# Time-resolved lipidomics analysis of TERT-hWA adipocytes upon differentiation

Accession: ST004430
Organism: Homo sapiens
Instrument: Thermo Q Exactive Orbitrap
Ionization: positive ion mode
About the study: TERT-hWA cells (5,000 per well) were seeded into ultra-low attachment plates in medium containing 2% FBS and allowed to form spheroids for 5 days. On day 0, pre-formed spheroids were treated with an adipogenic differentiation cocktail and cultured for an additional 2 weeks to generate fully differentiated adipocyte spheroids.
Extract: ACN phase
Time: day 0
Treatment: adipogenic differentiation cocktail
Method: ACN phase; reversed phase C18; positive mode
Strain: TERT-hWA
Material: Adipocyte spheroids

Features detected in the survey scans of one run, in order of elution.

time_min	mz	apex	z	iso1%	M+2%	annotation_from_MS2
1.12	458.2346	1.7e6	-	-	-
1.12	488.3006	1.3e6	1	25	-
1.12	474.2849	1.2e6	1	24	-
1.12	281.1384	1.1e6	1	14	-	C15H21O5+
1.12	516.3327	7.8e5	1	22	-
1.12	502.3166	7.7e5	-	-	-
1.12	457.2388	5.0e5	-	-	-
1.12	846.4427	4.6e5	-	-	-
1.12	502.2806	4.3e5	-	-	-
1.12	441.2074	4.0e5	-	-	-
1.12	463.1889	3.1e5	-	-	-
1.12	397.2014	2.9e5	-	-	-	C24H29O5+
1.12	271.1883	2.9e5	-	-	-
1.12	295.1177	2.4e5	-	-	-
1.12	294.2277	2.0e5	-	-	-
1.12	294.2639	1.9e5	-	-	-
1.17	266.2327	2.2e5	-	-	-	C13H32NO4+
1.17	279.1955	1.9e5	-	-	-
1.21	321.2425	7.0e5	1	20	-
1.21	361.2349	5.1e5	-	-	-
1.21	384.3111	4.6e5	1	23	-
1.21	338.2688	1.9e5	-	-	-
1.26	432.2514	2.6e7	1	23	4
1.26	387.1933	1.5e7	1	21	3
1.26	404.2200	9.5e6	1	20	3
1.26	409.1753	7.9e6	1	22	3
1.26	425.1494	2.8e6	1	20	5
1.26	458.2476	1.0e6	1	24	-
1.26	450.2019	6.7e5	1	20	-
1.26	418.2354	5.9e5	-	-	-
1.26	488.3145	4.9e5	-	-	-
1.26	343.2956	3.2e5	-	-	-	C19H39N2O3+
1.26	457.2514	2.5e5	-	-	-
1.26	307.2480	2.4e5	-	-	-	C16H35O5+
1.26	324.2746	2.3e5	-	-	-	C16H38NO5+
1.26	435.1711	2.3e5	-	-	-
1.26	329.2088	1.9e5	-	-	-
1.30	290.2691	5.5e5	1	18	-
1.30	272.2585	4.9e5	1	17	-	C16H34NO2+
1.35	354.2851	1.0e7	1	19	-	C17H40NO6+
